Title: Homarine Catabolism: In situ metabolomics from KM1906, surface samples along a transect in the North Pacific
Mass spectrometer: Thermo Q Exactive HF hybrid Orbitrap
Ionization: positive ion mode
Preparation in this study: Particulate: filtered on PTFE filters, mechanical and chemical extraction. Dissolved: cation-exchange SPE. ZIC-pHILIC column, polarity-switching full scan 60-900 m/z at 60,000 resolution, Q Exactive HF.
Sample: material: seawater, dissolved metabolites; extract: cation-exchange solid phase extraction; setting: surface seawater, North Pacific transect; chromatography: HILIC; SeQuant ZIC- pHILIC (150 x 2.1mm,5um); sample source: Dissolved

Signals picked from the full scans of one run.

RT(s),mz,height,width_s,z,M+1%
256,136.076,1.9e4,8,-,-
256,168.946,1.9e4,45,-,-
256,278.211,1.7e4,40,-,-
256,316.188,1.7e4,17,-,-
257,95.019,1.6e4,13,-,-
258,140.034,4.7e4,32,-,-
258,229.072,3.0e4,85,-,-
258,214.984,1.6e4,23,-,-
258,482.405,1.6e4,8,-,-
258,262.238,1.5e4,18,-,-
259,135.055,1.8e4,32,-,-
259,358.234,1.6e4,10,-,-
260,154.050,2.2e4,35,-,-
260,234.134,2.0e4,33,-,-
260,111.081,1.9e4,49,-,-
260,359.205,1.5e4,5,-,-
261,143.054,5.9e4,23,-,-
261,384.157,2.3e4,43,-,-
261,273.254,2.2e4,26,-,-
261,219.134,2.1e4,38,-,-
261,366.373,1.5e4,32,-,-
262,475.298,2.2e4,135,-,-
262,99.056,6.5e4,56,-,-
262,170.045,4.1e4,20,-,-
262,150.085,2.4e4,46,-,-
262,284.295,1.8e4,68,-,-
262,208.154,1.6e4,10,-,-
263,112.040,2.5e4,36,-,-
263,117.066,1.5e4,17,-,-
263,337.329,1.5e4,20,-,-
263,239.128,1.5e4,5,-,-
264,157.061,1.8e4,24,-,-
265,153.077,1.9e4,22,-,-
266,382.130,1.8e4,15,-,-
266,140.011,1.6e4,8,-,-
266,200.071,1.5e4,17,-,-
266,424.363,1.5e4,21,-,-
267,235.108,1.8e4,40,-,-
268,165.139,1.9e4,26,-,-
270,140.071,5.9e4,37,-,-
270,356.880,2.4e4,29,-,-
270,187.050,1.7e4,17,-,-
270,148.035,1.7e4,24,-,-
270,493.328,1.6e4,10,-,-
270,141.983,1.5e4,18,-,-
271,172.039,5.1e4,38,-,-
271,218.073,3.9e4,34,-,-
271,213.094,1.5e4,33,-,-
272,131.163,1.6e4,24,-,-
272,275.175,1.6e4,19,-,-
273,196.091,3.4e4,33,-,-
273,186.185,2.0e4,5,-,-
273,185.117,1.6e4,34,-,-
274,405.135,4.3e4,31,-,-
274,212.165,1.6e4,10,-,-
274,257.267,1.6e4,6,-,-
274,230.056,1.5e4,5,-,-
275,116.053,2.8e4,13,-,-
275,208.118,1.8e4,18,-,-
275,275.277,1.6e4,9,-,-
275,227.492,1.5e4,9,-,-
276,186.066,5.6e4,32,-,-
276,246.134,3.4e4,30,-,-
276,186.197,3.0e4,58,-,-
276,184.038,2.0e4,35,-,-
276,432.238,1.8e4,41,-,-
276,278.212,1.7e4,12,-,-
276,168.066,1.5e4,17,-,-
276,259.169,1.5e4,9,-,-
276,191.053,4.4e4,39,-,-
276,533.281,2.1e4,11,-,-
276,183.169,1.9e4,35,-,-
276,251.223,1.8e4,68,-,-
276,99.100,1.5e4,10,-,-
276,126.128,1.5e4,22,-,-
277,117.139,1.7e4,18,-,-
277,135.055,1.6e4,6,-,-
278,436.342,4.4e4,218,-,-
278,388.212,2.5e4,76,-,-
278,167.082,2.0e4,31,-,-
278,265.177,1.8e4,10,-,-
278,187.999,1.8e4,12,-,-
278,202.107,1.6e4,12,-,-
278,216.159,1.6e4,33,-,-
278,359.054,1.5e4,9,-,-
279,126.075,2.0e4,68,-,-
279,119.086,1.6e4,12,-,-
279,173.129,1.5e4,5,-,-
280,289.248,2.4e4,31,-,-
280,212.033,2.3e4,64,-,-
280,182.118,2.2e4,60,-,-
280,318.300,2.1e4,53,-,-
280,302.305,1.9e4,82,-,-
280,189.148,1.9e4,25,-,-
280,187.050,1.7e4,9,-,-
280,316.188,1.6e4,22,-,-
280,371.327,1.6e4,29,-,-
280,194.997,1.6e4,35,-,-
281,278.903,4.1e4,47,-,-
281,140.143,3.1e4,43,-,-
